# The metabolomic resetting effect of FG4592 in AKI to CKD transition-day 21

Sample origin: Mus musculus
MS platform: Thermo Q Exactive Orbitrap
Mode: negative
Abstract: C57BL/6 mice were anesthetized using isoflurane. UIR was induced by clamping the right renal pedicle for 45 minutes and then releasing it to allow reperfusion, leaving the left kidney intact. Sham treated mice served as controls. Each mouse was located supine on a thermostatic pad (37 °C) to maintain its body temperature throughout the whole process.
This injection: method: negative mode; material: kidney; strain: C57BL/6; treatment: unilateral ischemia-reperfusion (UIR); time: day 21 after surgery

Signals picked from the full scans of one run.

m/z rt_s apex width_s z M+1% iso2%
294.983 577 4.9e4 6 - - -
455.139 577 4.2e4 3 - - -
377.071 577 8.2e5 8 1 21 4
369.229 577 7.1e5 9 - - -
230.986 577 9.9e4 6 - - -
325.202 579 3.6e4 40 - - -
117.018 579 2.8e5 9 - - -
432.224 579 1.1e5 11 1 21 -
366.196 581 7.6e4 4 - - -
287.056 581 5.1e4 4 - - -
410.223 581 3.3e4 3 - - -
275.096 582 3.7e5 4 1 14 -
397.260 583 8.3e4 10 1 26 -
399.206 583 3.3e4 5 - - -
209.154 583 1.1e5 11 - - -
583.361 583 5.3e4 8 1 41 -
125.899 583 3.1e4 2 - - -
167.836 583 2.9e4 14 - - -
253.145 584 3.0e5 10 1 17 -
319.176 584 7.6e4 3 - - -
167.931 584 3.2e4 36 - - -
116.070 584 6.5e5 3 - - -
117.018 584 2.9e5 3 - - -
135.970 584 2.9e5 6 - - -
238.145 584 1.4e5 5 - - -
134.046 585 6.3e5 7 - - -
124.039 585 3.6e5 287 - - -
380.212 585 3.2e4 6 - - -
606.245 585 2.5e5 4 2 57 -
314.198 585 3.9e4 9 - - -
241.144 585 3.6e4 25 - - -
226.145 586 9.2e4 4 - - -
169.833 586 3.7e4 38 - - -
316.890 586 3.7e4 83 - - -
383.244 586 4.5e4 9 - - -
135.893 587 2.7e5 13 - - -
397.227 587 8.1e4 7 1 21 -
195.069 587 6.7e4 4 - - -
347.012 587 3.7e4 31 - - -
163.050 587 3.4e4 91 - - -
